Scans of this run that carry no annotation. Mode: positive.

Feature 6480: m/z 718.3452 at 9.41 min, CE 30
263.7408:327
255.0520:246
232.7826:257
218.9669:817
175.1192:999
124.1128:275
111.0576:319
68.0329:259

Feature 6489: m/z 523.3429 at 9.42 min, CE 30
175.1191:999

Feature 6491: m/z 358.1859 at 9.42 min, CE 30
184.0735:999
175.1191:73

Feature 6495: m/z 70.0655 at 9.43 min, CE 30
70.0653:999
68.0496:19

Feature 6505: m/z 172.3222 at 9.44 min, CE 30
126.0656:999
126.0555:739

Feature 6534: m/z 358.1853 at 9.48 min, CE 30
184.0735:999
175.1192:73

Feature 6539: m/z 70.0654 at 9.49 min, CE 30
70.0653:999
68.0497:20

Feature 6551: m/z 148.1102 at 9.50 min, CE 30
131.0902:482
85.0841:999
84.0809:249

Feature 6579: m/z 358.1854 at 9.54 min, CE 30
184.0735:999
175.1192:72

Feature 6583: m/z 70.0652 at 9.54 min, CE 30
70.0652:999
68.0497:19

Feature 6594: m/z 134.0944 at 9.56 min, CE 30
117.0743:672
74.0238:45
71.0686:999
70.0653:386

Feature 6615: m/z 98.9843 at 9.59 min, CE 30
98.9843:999
82.0653:6

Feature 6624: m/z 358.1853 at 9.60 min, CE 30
184.0735:999
175.1191:67

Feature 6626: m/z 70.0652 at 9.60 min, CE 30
70.0653:999
68.0496:17

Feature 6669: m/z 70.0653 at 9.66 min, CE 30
70.0652:999
68.0496:18

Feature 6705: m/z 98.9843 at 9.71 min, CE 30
99.0553:10
99.0439:8
98.9843:999

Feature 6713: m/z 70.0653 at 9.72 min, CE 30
70.0653:999
68.0496:19

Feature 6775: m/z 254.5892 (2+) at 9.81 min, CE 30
344.0905:91
308.0914:180
245.0593:43
233.0589:167
232.0744:115
223.0731:72
200.5617:43
189.0329:51
179.0486:305
173.0923:112
162.0220:173
157.0690:44
156.0655:999
130.0499:495
128.0705:76
110.0601:207
85.0285:50
84.0445:581
82.0653:43
76.0394:62
76.0216:201

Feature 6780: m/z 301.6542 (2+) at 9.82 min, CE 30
488.2571:257
431.2366:286
374.2148:390
317.1935:169
292.6500:87
285.0904:101
273.1433:59
273.0905:250
264.1386:49
244.6331:139
227.1391:443
216.1222:176
201.0838:79
187.6109:117
172.0721:111
158.0812:243
152.0708:210
140.0343:595
129.1387:999
129.0660:83
127.0504:137
115.0503:717
114.0551:214
112.1122:565
112.0870:58
87.0555:544
84.0809:151
70.0653:170

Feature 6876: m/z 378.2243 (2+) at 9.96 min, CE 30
518.3066:24
490.3143:19
378.2242:999
369.7145:22
369.2192:62
339.6927:13
335.2090:14
334.7082:74
333.0461:11
325.7039:24
314.2036:43
313.7029:213
305.1914:12
304.6973:14
277.1765:28
270.6877:13
270.1870:48
263.1798:11
259.6588:11
203.1027:34
190.1443:13
154.0497:12
116.0707:15
112.0871:20
102.0548:24
84.0806:14
84.0445:26
70.0653:181

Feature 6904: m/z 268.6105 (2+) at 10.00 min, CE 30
407.1708:367
304.1451:68
268.6108:99
263.1175:66
260.0973:110
245.0591:166
231.0945:100
201.1346:298
196.1087:109
195.0839:68
179.0487:87
175.1192:78
170.0274:105
168.1132:217
162.0220:82
157.1448:384
142.0865:135
142.0321:167
136.0616:120
130.0500:999
114.1025:147
112.0870:137
101.0712:217
98.0965:652
84.0445:910
76.0394:248
76.0217:94
70.0652:242

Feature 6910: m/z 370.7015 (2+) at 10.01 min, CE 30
440.2867:68
397.2449:142
381.2142:93
370.7014:999
362.1905:54
293.6993:80
287.2154:59
286.2126:673
285.1954:134
284.6946:634
283.1759:59
276.1820:62
267.1770:65
266.1498:67
254.6697:160
254.1682:787
248.1393:131
245.6549:237
231.6579:66
227.1388:41
221.1488:62
220.6471:346
189.1598:65
130.0863:40
129.1022:163
127.0866:55
84.0809:472
70.0652:56

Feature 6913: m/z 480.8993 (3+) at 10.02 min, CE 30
897.4171:47
701.3212:47
664.8041:279
664.3035:466
655.7926:44
621.2885:156
620.7867:302
587.2790:103
563.7642:48
506.7534:399
506.2521:999
497.7388:66
480.8995:72
441.7304:106
294.1563:44
202.0826:40
201.1236:95
173.1286:150

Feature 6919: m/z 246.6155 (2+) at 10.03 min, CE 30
363.1812:253
291.0652:54
245.0594:127
243.1278:55
233.0590:100
219.1284:49
209.1001:79
189.0328:54
185.1396:55
179.0487:141
173.0894:45
170.0267:64
162.0222:105
158.1174:56
157.1449:999
142.0323:102
140.1187:53
130.0500:673
126.1279:49
114.1027:252
102.0551:47
98.0965:685
84.0445:695
79.0761:256
76.0394:169
76.0217:163
72.0809:104
70.0654:51

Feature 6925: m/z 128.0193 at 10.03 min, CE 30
100.0749:421
100.0239:452
82.0650:999

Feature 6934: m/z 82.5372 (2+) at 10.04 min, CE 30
100.0244:67
80.5350:59
80.0345:224
71.5297:128
71.0293:999

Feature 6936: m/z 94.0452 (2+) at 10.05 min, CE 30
80.0345:247
71.5299:102
71.0292:999

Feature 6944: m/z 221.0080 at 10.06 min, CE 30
216.0207:233
215.9979:42
202.9968:47
197.9919:999
179.9812:681
118.0348:102
100.0245:216
82.0138:58

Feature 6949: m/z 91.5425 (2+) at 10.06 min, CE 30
173.6573:951
167.4581:916
104.1158:895
94.6765:819
89.2041:842
78.9140:805
58.0047:999
53.4694:757

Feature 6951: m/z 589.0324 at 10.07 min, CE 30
589.0316:71
444.9893:999
426.9788:65
380.9832:84
365.0233:97
332.9621:125
330.9577:612
314.9515:254
312.9471:126
269.0022:44
254.9518:65
236.9411:121
97.0285:57

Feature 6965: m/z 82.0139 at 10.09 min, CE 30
80.0344:217
71.0292:999
62.0241:60

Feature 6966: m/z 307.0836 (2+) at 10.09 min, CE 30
409.0844:51
355.0740:251
307.0836:58
298.5703:63
275.5674:93
257.0767:95
243.0432:121
235.0205:183
231.0434:352
211.0205:65
209.0050:59
199.0714:51
179.0484:160
177.0328:269
162.0219:65
140.0164:68
131.0451:69
130.0499:989
97.0284:49
84.0444:999
76.0393:238

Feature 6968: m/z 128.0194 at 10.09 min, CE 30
114.2378:968
91.3839:704
90.5353:724
88.2637:796
82.0653:999
77.5557:832
75.7308:656
75.6135:670
51.1112:853
50.6354:701

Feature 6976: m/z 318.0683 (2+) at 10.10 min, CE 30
506.0864:280
380.0438:298
362.0326:150
348.0714:218
346.0557:276
330.0614:109
328.0450:147
318.0681:639
314.0835:70
309.5558:167
296.0738:126
289.5576:88
287.0525:158
286.5521:554
280.5515:162
264.0412:73
257.0772:310
255.0363:94
253.5469:375
238.1182:72
231.0422:127
211.0712:164
190.0982:105
181.0609:247
130.0500:829
102.0553:69
84.0445:999
76.0394:353

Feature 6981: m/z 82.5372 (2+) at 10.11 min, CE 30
100.0245:47
80.0344:311
71.5298:130
71.0292:999
56.0498:180
55.0545:106

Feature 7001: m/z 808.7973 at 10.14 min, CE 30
808.7972:733
806.4147:123
789.4615:155
788.9470:340
788.4619:310
787.3600:261
775.4304:119
740.4147:127
739.9153:397
739.4139:843
738.9131:999
730.3898:133
710.9003:127
710.4042:187
659.3357:102
526.3041:111
525.9671:101

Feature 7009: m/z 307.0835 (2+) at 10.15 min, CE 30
409.0848:58
355.0743:252
307.0820:55
298.5704:69
275.5674:85
267.0551:45
257.0770:90
243.0439:129
235.0207:169
231.0435:330
211.0206:69
209.0057:57
199.0717:48
179.0485:151
177.0330:281
162.0217:60
142.0504:50
140.0168:63
131.0442:67
130.0500:999
102.0551:42
84.0445:995
76.0394:270
76.0215:44

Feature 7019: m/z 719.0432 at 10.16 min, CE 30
716.3202:588
710.8984:704
710.3979:999
659.3339:815
632.3556:439
529.2717:419
526.3064:666
525.9703:810

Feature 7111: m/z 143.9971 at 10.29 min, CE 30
109.0667:400
98.0601:775
84.9596:999

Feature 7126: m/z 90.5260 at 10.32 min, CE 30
72.0808:999
69.2073:98
56.9652:381
51.7787:102

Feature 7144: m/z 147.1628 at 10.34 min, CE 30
130.1422:181
113.1152:371
73.0841:999
72.0809:836

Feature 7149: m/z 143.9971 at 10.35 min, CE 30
138.2711:837
98.0598:772
95.7089:659
84.9600:861
56.7030:999
53.0061:834

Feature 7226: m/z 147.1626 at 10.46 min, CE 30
130.1418:144
113.1158:419
73.0842:999
72.0809:871

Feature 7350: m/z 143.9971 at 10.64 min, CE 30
138.8346:195
98.0602:999
52.0113:156

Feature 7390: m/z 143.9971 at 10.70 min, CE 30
104.0145:236
98.0602:999
72.0625:233

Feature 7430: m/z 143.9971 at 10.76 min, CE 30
98.0600:999
84.0445:579

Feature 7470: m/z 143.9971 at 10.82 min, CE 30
104.9679:248
98.0602:999
76.8746:236

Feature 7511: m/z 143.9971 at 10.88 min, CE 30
98.0602:999
84.9592:233
58.9667:204

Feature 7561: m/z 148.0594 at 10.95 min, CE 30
148.0595:999
103.0381:410
102.0550:263
89.0221:374
84.0444:533
82.0652:327
74.0878:263
73.0844:334
63.0068:508
55.0547:443

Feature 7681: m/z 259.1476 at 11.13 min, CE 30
232.9431:559
215.1499:786
174.0607:535
156.1023:745
146.0609:681
105.1103:999
104.1068:954
70.0653:626
68.0489:604
60.0560:470

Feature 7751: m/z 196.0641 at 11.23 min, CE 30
196.0643:999
95.0856:128
84.0445:139
81.0700:123

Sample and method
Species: Arabidopsis thaliana
MS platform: Thermo Q Exactive HF hybrid Orbitrap
Method: HILIC amide, positive mode
Material: plant tissue
Dataset: Arabidopsis Nit1 knockout metabolomics
